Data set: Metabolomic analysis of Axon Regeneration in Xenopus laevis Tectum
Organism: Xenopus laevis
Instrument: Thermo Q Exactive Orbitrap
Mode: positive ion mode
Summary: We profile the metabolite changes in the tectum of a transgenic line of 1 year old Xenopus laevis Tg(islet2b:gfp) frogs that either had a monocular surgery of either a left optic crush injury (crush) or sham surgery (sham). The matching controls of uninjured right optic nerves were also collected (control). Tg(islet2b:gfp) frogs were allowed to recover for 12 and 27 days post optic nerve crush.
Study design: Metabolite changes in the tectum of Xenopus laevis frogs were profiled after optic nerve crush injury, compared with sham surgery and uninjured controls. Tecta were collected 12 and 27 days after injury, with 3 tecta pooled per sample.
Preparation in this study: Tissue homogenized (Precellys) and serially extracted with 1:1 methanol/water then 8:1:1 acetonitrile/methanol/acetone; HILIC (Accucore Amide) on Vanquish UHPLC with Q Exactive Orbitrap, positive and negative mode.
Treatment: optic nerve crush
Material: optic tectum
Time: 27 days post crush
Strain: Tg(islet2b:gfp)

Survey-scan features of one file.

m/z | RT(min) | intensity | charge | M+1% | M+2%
796.5381 | 2.45 | 3.2e5 | 1 | 38 | -
195.1485 | 2.45 | 3.2e5 | - | - | -
438.3770 | 2.45 | 3.2e5 | - | - | -
97.0762 | 2.45 | 3.1e5 | - | - | -
250.2002 | 2.45 | 3.1e5 | - | - | -
87.7084 | 2.45 | 3.1e5 | - | - | -
410.3458 | 2.45 | 3.1e5 | - | - | -
114.0661 | 2.45 | 3.0e5 | - | - | -
326.2159 | 2.45 | 3.0e5 | - | - | -
123.0789 | 2.45 | 2.9e5 | - | - | -
375.3435 | 2.45 | 2.9e5 | - | - | -
119.0853 | 2.45 | 2.9e5 | - | - | -
708.5084 | 2.45 | 2.9e5 | - | - | -
472.3613 | 2.45 | 2.8e5 | - | - | -
336.2358 | 2.45 | 2.8e5 | - | - | -
570.4549 | 2.45 | 2.8e5 | - | - | -
173.0778 | 2.45 | 2.8e5 | - | - | -
434.2648 | 2.45 | 2.7e5 | - | - | -
137.0647 | 2.45 | 2.7e5 | - | - | -
394.3510 | 2.45 | 2.7e5 | - | - | -
613.3379 | 2.45 | 2.6e5 | - | - | -
625.3894 | 2.45 | 2.6e5 | - | - | -
144.1378 | 2.45 | 2.5e5 | - | - | -
336.2731 | 2.45 | 2.5e5 | - | - | -
740.4603 | 2.45 | 2.5e5 | - | - | -
106.0863 | 2.45 | 2.5e5 | - | - | -
371.0906 | 2.45 | 2.5e5 | - | - | -
155.1173 | 2.45 | 2.4e5 | - | - | -
527.2725 | 2.45 | 2.4e5 | - | - | -
484.3823 | 2.45 | 2.3e5 | - | - | -
132.0028 | 2.45 | 2.3e5 | - | - | -
342.2626 | 2.45 | 2.3e5 | - | - | -
449.3468 | 2.45 | 2.3e5 | - | - | -
416.2836 | 2.45 | 2.3e5 | - | - | -
400.3040 | 2.45 | 2.3e5 | - | - | -
228.2314 | 2.45 | 2.2e5 | - | - | -
193.1329 | 2.45 | 2.2e5 | - | - | -
326.2524 | 2.45 | 2.1e5 | - | - | -
454.3718 | 2.45 | 2.1e5 | - | - | -
424.3613 | 2.45 | 2.1e5 | - | - | -
387.0855 | 2.45 | 2.1e5 | - | - | -
200.2365 | 2.45 | 2.1e5 | - | - | -
569.3122 | 2.45 | 2.1e5 | - | - | -
460.3094 | 2.45 | 2.1e5 | - | - | -
362.2462 | 2.45 | 2.1e5 | - | - | -
386.2366 | 2.45 | 2.1e5 | - | - | -
169.1693 | 2.45 | 2.1e5 | - | - | -
512.4138 | 2.45 | 2.0e5 | - | - | -
429.2792 | 2.45 | 2.0e5 | - | - | -
644.4914 | 2.45 | 2.0e5 | - | - | -
366.3199 | 2.45 | 2.0e5 | - | - | -
90.0916 | 2.45 | 2.0e5 | - | - | -
396.3303 | 2.45 | 2.0e5 | - | - | -
830.4988 | 2.45 | 2.0e5 | - | - | -
380.3356 | 2.45 | 2.0e5 | - | - | -
340.2566 | 2.45 | 2.0e5 | - | - | -
506.3223 | 2.45 | 1.9e5 | - | - | -
430.2418 | 2.45 | 1.9e5 | - | - | -
87.7091 | 2.45 | 1.9e5 | - | - | -
405.0516 | 2.45 | 1.9e5 | - | - | -
258.2781 | 2.45 | 1.9e5 | - | - | -
556.4394 | 2.45 | 1.9e5 | - | - | -
272.2936 | 2.45 | 1.9e5 | - | - | -
354.4080 | 2.45 | 1.8e5 | - | - | -
440.3564 | 2.45 | 1.8e5 | - | - | -
468.3875 | 2.45 | 1.8e5 | - | - | -
342.1003 | 2.45 | 1.8e5 | - | - | -
516.3874 | 2.45 | 1.8e5 | - | - | -
529.2694 | 2.45 | 1.7e5 | - | - | -
148.0962 | 2.45 | 1.7e5 | - | - | -
525.2857 | 2.45 | 1.7e5 | - | - | -
87.7065 | 2.45 | 1.7e5 | - | - | -
280.1898 | 2.45 | 1.6e5 | - | - | -
87.7078 | 2.45 | 1.6e5 | - | - | -
230.2469 | 2.45 | 1.6e5 | - | - | -
428.3354 | 2.45 | 1.6e5 | - | - | -
385.2528 | 2.45 | 1.6e5 | - | - | -
183.1486 | 2.45 | 1.5e5 | - | - | -
528.2759 | 2.45 | 1.5e5 | - | - | -
91.0535 | 2.45 | 1.5e5 | - | - | -
476.3047 | 2.52 | 1.3e6 | 1 | 21 | -
324.1499 | 2.52 | 1.2e6 | 1 | 28 | -
296.2935 | 2.52 | 1.2e6 | 1 | 14 | -
352.1810 | 2.52 | 1.2e6 | 1 | 29 | -
365.1557 | 2.52 | 1.2e6 | - | - | -
312.2883 | 2.52 | 1.1e6 | - | - | -
409.1818 | 2.52 | 1.1e6 | - | - | -
488.3562 | 2.52 | 1.1e6 | 1 | 32 | -
228.2677 | 2.52 | 1.1e6 | - | - | -
81.0451 | 2.52 | 1.1e6 | - | - | -
121.0160 | 2.52 | 1.0e6 | - | - | -
566.3432 | 2.52 | 1.0e6 | 1 | 27 | 30
321.1297 | 2.52 | 1.0e6 | - | - | -
553.3113 | 2.52 | 1.0e6 | - | - | -
664.4604 | 2.52 | 1.0e6 | 1 | 40 | 2
69.0452 | 2.52 | 9.9e5 | - | - | -
349.1818 | 2.52 | 9.8e5 | - | - | -
314.3040 | 2.52 | 9.6e5 | 1 | 22 | -
597.3375 | 2.52 | 9.4e5 | 1 | 47 | -
318.2779 | 2.52 | 9.2e5 | 1 | 22 | -
87.1001 | 2.52 | 9.0e5 | - | - | -
654.3952 | 2.52 | 9.0e5 | 1 | 39 | 29
610.3691 | 2.52 | 8.9e5 | 1 | 32 | 38
337.1450 | 2.52 | 8.6e5 | 1 | 22 | -
522.3173 | 2.52 | 8.5e5 | 1 | 17 | -
270.2780 | 2.52 | 8.4e5 | - | - | -
123.0789 | 2.52 | 8.4e5 | - | - | -
587.2723 | 2.52 | 8.1e5 | - | - | -
348.3247 | 2.52 | 7.9e5 | 1 | 22 | -
520.3308 | 2.52 | 7.9e5 | 1 | 26 | -
366.2907 | 2.52 | 7.9e5 | - | - | -
631.2984 | 2.52 | 7.9e5 | - | - | -
141.1381 | 2.52 | 7.7e5 | - | - | -
139.1225 | 2.52 | 7.7e5 | 1 | 14 | -
453.2077 | 2.52 | 7.6e5 | - | - | -
641.3634 | 2.52 | 7.4e5 | - | - | -
374.3402 | 2.52 | 7.3e5 | - | - | -
393.2078 | 2.52 | 7.3e5 | - | - | -
340.3923 | 2.52 | 7.2e5 | - | - | -
388.3921 | 2.52 | 7.1e5 | 1 | 25 | -
277.1038 | 2.52 | 6.9e5 | - | - | -
91.0543 | 2.52 | 6.8e5 | - | - | -
118.1225 | 2.52 | 6.8e5 | - | - | -
272.2572 | 2.52 | 6.6e5 | 1 | 22 | -
277.1130 | 2.52 | 6.6e5 | 1 | 20 | -
312.3611 | 2.52 | 6.4e5 | 1 | 25 | -
509.2857 | 2.52 | 6.4e5 | - | - | -
132.0028 | 2.52 | 6.2e5 | - | - | -
675.3246 | 2.52 | 6.1e5 | 1 | 44 | -
328.2315 | 2.52 | 6.1e5 | - | - | -
437.2340 | 2.52 | 6.1e5 | 1 | 22 | -
81.9882 | 2.52 | 6.0e5 | - | - | -
708.4864 | 2.52 | 6.0e5 | 1 | 35 | -
130.1587 | 2.52 | 5.9e5 | - | - | -
100.1122 | 2.52 | 5.9e5 | - | - | -
685.3896 | 2.52 | 5.8e5 | - | - | -
493.3115 | 2.52 | 5.8e5 | 1 | 24 | -
698.4214 | 2.52 | 5.8e5 | 1 | 41 | 32
497.2338 | 2.52 | 5.7e5 | - | - | -
444.3300 | 2.52 | 5.6e5 | 1 | 33 | -
330.3141 | 2.52 | 5.6e5 | - | - | -
285.3268 | 2.52 | 5.3e5 | - | - | -
564.3568 | 2.52 | 5.3e5 | 1 | 27 | -
111.0916 | 2.52 | 5.3e5 | - | - | -
270.3144 | 2.52 | 5.2e5 | - | - | -
313.3198 | 2.52 | 5.0e5 | - | - | -
271.2733 | 2.52 | 5.0e5 | - | - | -
153.1381 | 2.52 | 5.0e5 | - | - | -
280.2988 | 2.52 | 4.9e5 | - | - | -
132.1015 | 2.52 | 4.9e5 | - | - | -
331.2076 | 2.52 | 4.8e5 | - | - | -
537.3376 | 2.52 | 4.8e5 | - | - | -
208.1172 | 2.52 | 4.7e5 | - | - | -
608.3827 | 2.52 | 4.7e5 | - | - | -
338.2595 | 2.52 | 4.7e5 | 1 | 24 | 33
543.2465 | 2.52 | 4.6e5 | - | - | -
177.0877 | 2.52 | 4.6e5 | - | - | -
233.0776 | 2.52 | 4.5e5 | - | - | -
116.1069 | 2.52 | 4.5e5 | - | - | -
478.2911 | 2.52 | 4.5e5 | - | - | -
242.2833 | 2.52 | 4.4e5 | - | - | -
196.2053 | 2.52 | 4.4e5 | - | - | -
541.2599 | 2.52 | 4.3e5 | - | - | -
742.4474 | 2.52 | 4.2e5 | - | - | -
212.1485 | 2.52 | 4.2e5 | - | - | -
302.2830 | 2.52 | 4.1e5 | - | - | -
308.2419 | 2.52 | 4.0e5 | - | - | -
115.1229 | 2.52 | 4.0e5 | - | - | -
144.9817 | 2.52 | 4.0e5 | - | - | -
449.2857 | 2.52 | 4.0e5 | - | - | -
242.2468 | 2.52 | 3.9e5 | - | - | -
421.3157 | 2.52 | 3.9e5 | - | - | -
393.2845 | 2.52 | 3.9e5 | - | - | -
462.3478 | 2.52 | 3.8e5 | - | - | -
696.4349 | 2.52 | 3.7e5 | - | - | -
215.1247 | 2.52 | 3.7e5 | - | - | -
299.3047 | 2.52 | 3.7e5 | - | - | -
359.2209 | 2.52 | 3.7e5 | - | - | -
158.1534 | 2.52 | 3.6e5 | - | - | -
481.2600 | 2.52 | 3.6e5 | - | - | -
203.1747 | 2.52 | 3.5e5 | - | - | -
172.1689 | 2.52 | 3.5e5 | - | - | -
752.5126 | 2.52 | 3.5e5 | 1 | 43 | -
228.2313 | 2.52 | 3.4e5 | - | - | -
527.2725 | 2.52 | 3.4e5 | - | - | -
71.0819 | 2.52 | 3.4e5 | - | - | -
133.0756 | 2.52 | 3.4e5 | - | - | -
342.3352 | 2.52 | 3.3e5 | - | - | -
581.3634 | 2.52 | 3.3e5 | - | - | -
285.2889 | 2.52 | 3.3e5 | - | - | -
465.2597 | 2.52 | 3.2e5 | - | - | -
629.3116 | 2.52 | 3.2e5 | - | - | -
786.4735 | 2.52 | 3.2e5 | - | - | -
119.0852 | 2.52 | 3.1e5 | - | - | -
195.1220 | 2.52 | 3.0e5 | - | - | -
371.0908 | 2.52 | 3.0e5 | - | - | -
652.4087 | 2.52 | 3.0e5 | - | - | -
719.3500 | 2.52 | 3.0e5 | - | - | -
182.1897 | 2.52 | 2.9e5 | - | - | -
114.1276 | 2.52 | 2.9e5 | - | - | -
